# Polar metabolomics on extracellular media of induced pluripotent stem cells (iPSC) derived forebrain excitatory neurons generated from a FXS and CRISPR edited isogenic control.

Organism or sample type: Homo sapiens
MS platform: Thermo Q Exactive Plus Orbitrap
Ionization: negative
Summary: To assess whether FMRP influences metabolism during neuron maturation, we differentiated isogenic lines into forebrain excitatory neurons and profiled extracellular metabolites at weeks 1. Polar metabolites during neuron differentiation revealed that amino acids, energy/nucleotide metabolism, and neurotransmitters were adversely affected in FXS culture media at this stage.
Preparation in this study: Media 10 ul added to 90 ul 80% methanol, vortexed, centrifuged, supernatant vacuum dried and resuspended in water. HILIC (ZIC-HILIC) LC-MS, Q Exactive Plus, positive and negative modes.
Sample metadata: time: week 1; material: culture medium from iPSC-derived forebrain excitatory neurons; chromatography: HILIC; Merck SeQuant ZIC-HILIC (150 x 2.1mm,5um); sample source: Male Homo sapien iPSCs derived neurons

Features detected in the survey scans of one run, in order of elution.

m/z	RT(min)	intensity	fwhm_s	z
96.921	7.68	2.3e5	12	-
148.863	7.68	1.5e5	10	-
287.912	7.68	1.3e5	14	-
234.921	7.68	1.1e5	13	-
238.072	7.68	9.5e4	13	-
268.902	7.68	9.1e4	13	-
379.083	7.68	7.9e4	23	1
348.888	7.68	7.9e4	10	-
177.859	7.68	7.7e4	17	-
266.804	7.68	7.3e4	12	-
264.781	7.68	7.1e4	9	-
217.039	7.68	7.0e4	6	-
78.958	7.68	6.9e4	7	-
126.902	7.68	6.3e4	20	-
204.825	7.68	6.0e4	9	-
210.842	7.68	5.9e4	13	-
267.035	7.68	4.9e4	12	-
272.795	7.68	4.5e4	9	-
292.091	7.68	3.7e4	9	-
340.104	7.68	3.6e4	12	-
220.101	7.68	3.0e4	9	-
346.891	7.68	1.6e5	10	-
292.892	7.68	1.1e5	11	-
370.869	7.68	9.5e4	10	1
306.120	7.68	3.8e4	14	-
378.089	7.68	3.1e4	26	-
172.957	7.70	2.7e5	17	-
284.049	7.70	2.6e5	12	-
155.910	7.70	2.3e5	16	-
158.081	7.70	2.0e5	30	-
233.924	7.70	1.4e5	14	-
268.801	7.70	1.3e5	13	-
180.859	7.70	1.1e5	19	-
248.054	7.70	9.9e4	16	-
270.798	7.70	9.3e4	13	-
214.048	7.70	7.9e4	9	-
262.784	7.70	7.7e4	7	-
170.828	7.70	6.8e4	13	-
198.808	7.70	6.8e4	16	-
90.026	7.70	6.3e4	12	-
362.027	7.70	5.7e4	13	-
202.803	7.70	4.8e4	14	-
307.984	7.70	4.4e4	10	-
270.899	7.70	3.8e4	12	-
304.016	7.70	3.4e4	7	-
287.042	7.70	3.2e4	12	-
442.867	7.70	3.2e4	12	-
310.902	7.70	1.7e5	12	-
338.050	7.70	1.4e5	6	1
363.023	7.72	1.2e5	12	-
206.071	7.72	9.9e4	10	-
98.060	7.72	6.0e4	13	-
102.018	7.72	5.7e4	29	-
374.027	7.72	5.4e4	6	-
347.891	7.72	3.7e4	10	-
129.038	7.72	3.7e4	9	-
290.906	7.72	3.6e4	13	-
316.080	7.73	6.8e4	7	-
286.049	7.73	3.2e4	5	-
116.034	7.75	1.9e5	16	-
154.868	7.75	1.8e5	20	-
211.973	7.75	1.1e5	7	-
129.018	7.75	1.1e5	13	-
218.067	7.75	1.0e5	20	-
213.971	7.75	1.0e5	9	-
218.104	7.75	9.8e4	22	-
144.066	7.75	8.9e4	62	-
136.862	7.75	8.2e4	27	-
260.998	7.75	7.1e4	7	-
178.858	7.75	6.7e4	17	-
88.003	7.75	4.1e4	12	-
384.078	7.75	3.6e4	9	-
319.007	7.75	4.7e4	10	-
162.838	7.77	2.4e5	25	-
134.864	7.77	1.6e5	30	-
140.046	7.77	1.1e5	10	-
158.071	7.77	1.1e5	27	-
239.105	7.77	1.1e5	11	-
165.077	7.77	1.1e5	26	-
169.834	7.77	1.1e5	16	-
192.066	7.77	1.0e5	25	-
172.035	7.77	1.0e5	12	-
137.046	7.77	8.8e4	7	-
172.051	7.77	8.4e4	12	-
135.019	7.77	7.9e4	16	-
232.084	7.77	7.9e4	16	-
182.046	7.77	7.5e4	9	-
135.894	7.77	7.4e4	27	-
345.080	7.77	6.5e4	10	-
180.077	7.77	6.1e4	12	-
206.103	7.77	5.9e4	10	-
227.069	7.77	5.9e4	7	-
149.035	7.77	5.7e4	20	-
168.041	7.77	5.6e4	7	-
174.828	7.77	5.5e4	7	-
271.095	7.77	5.3e4	4	-
176.065	7.77	5.1e4	6	-
212.057	7.77	5.1e4	9	-
149.054	7.77	5.0e4	14	-
79.029	7.77	4.9e4	9	-
136.014	7.77	4.3e4	6	-
92.032	7.77	4.0e4	16	-
253.121	7.77	3.9e4	12	-
137.023	7.77	3.7e4	7	-
251.097	7.77	3.5e4	7	-
225.054	7.77	3.4e4	3	-
247.920	7.77	3.2e4	6	-
226.092	7.77	3.2e4	4	-
168.835	7.80	1.8e5	29	-
172.829	7.80	1.4e5	29	-
396.021	7.80	8.9e4	6	1
164.835	7.80	6.1e4	6	-
175.996	7.80	5.7e4	9	-
219.088	7.80	5.6e4	23	-
227.951	7.80	5.1e4	7	-
229.948	7.80	3.7e4	7	-
583.198	7.80	3.2e4	9	-
371.137	7.82	8.9e4	7	1
201.801	7.82	5.9e4	7	-
213.089	7.84	1.8e5	29	-
161.082	7.84	1.5e5	26	-
133.059	7.84	1.3e5	27	-
117.020	7.84	1.3e5	12	-
89.013	7.84	1.2e5	29	-
178.061	7.84	1.1e5	27	-
199.073	7.84	1.1e5	26	-
142.040	7.84	1.0e5	24	-
193.072	7.84	9.6e4	30	-
135.030	7.84	8.9e4	10	-
185.046	7.84	7.4e4	12	-
177.041	7.84	7.4e4	33	-
132.039	7.84	6.6e4	7	-
197.083	7.84	5.8e4	14	-
115.029	7.84	5.8e4	9	-
187.073	7.84	5.3e4	13	-
147.055	7.84	5.0e4	10	-
160.070	7.84	4.9e4	6	-
117.045	7.84	4.9e4	12	-
215.056	7.84	4.8e4	14	-
151.039	7.84	4.3e4	19	-
187.097	7.84	4.2e4	7	-
239.069	7.84	4.1e4	12	-
231.088	7.84	4.0e4	26	-
234.100	7.84	3.8e4	16	-
143.053	7.84	3.6e4	9	-
231.100	7.84	3.6e4	6	-
226.084	7.84	3.2e4	6	-
285.111	7.84	3.2e4	6	-
265.085	7.84	3.1e4	4	-
131.060	7.84	3.0e4	6	-
369.121	7.87	2.6e5	11	1
196.062	7.87	1.4e5	10	-
169.051	7.87	1.0e5	13	-
213.078	7.87	9.0e4	37	-
295.056	7.87	7.4e4	8	1
158.054	7.87	6.5e4	9	-
172.070	7.87	6.1e4	24	-
143.070	7.87	5.4e4	92	-
190.062	7.87	5.1e4	9	-
220.083	7.87	4.8e4	10	-
311.033	7.87	4.3e4	9	-
178.006	7.89	1.7e5	10	-
246.922	7.89	1.6e5	12	-
248.919	7.89	1.2e5	10	-
368.125	7.89	7.7e4	12	-
293.010	7.89	7.6e4	7	-
210.945	7.89	5.1e4	9	-
308.116	7.89	4.4e4	14	-
253.915	7.89	4.2e4	10	-
255.913	7.89	3.5e4	7	-
436.096	7.89	3.4e4	9	1
259.079	7.92	9.1e4	16	-
317.050	7.92	6.9e4	8	-
329.006	7.92	5.0e4	10	-
251.918	7.92	3.9e4	7	-
331.002	7.92	3.3e4	10	-
421.144	7.92	7.9e4	9	1
117.019	7.94	1.6e5	30	-
148.062	7.94	1.0e5	16	-
135.030	7.94	9.9e4	7	-
94.040	7.94	5.7e4	6	-
246.100	7.94	5.6e4	14	-
193.065	7.94	5.5e4	10	-
215.093	7.94	5.3e4	36	-
99.007	7.94	4.8e4	13	-
94.037	7.94	4.4e4	13	-
141.066	7.94	4.4e4	6	-
103.039	7.94	4.4e4	20	-
180.033	7.94	4.3e4	6	-
78.966	7.94	3.4e4	11	-
394.115	7.96	1.4e5	11	1
412.088	7.96	1.2e5	10	-
211.073	7.96	1.1e5	27	-
147.055	7.96	5.8e4	13	-
131.043	7.96	5.8e4	6	-
330.004	7.96	5.8e4	10	-
245.095	7.96	5.7e4	8	-
414.082	7.96	4.9e4	10	-
553.129	7.96	4.8e4	11	1
146.965	7.96	4.8e4	10	-
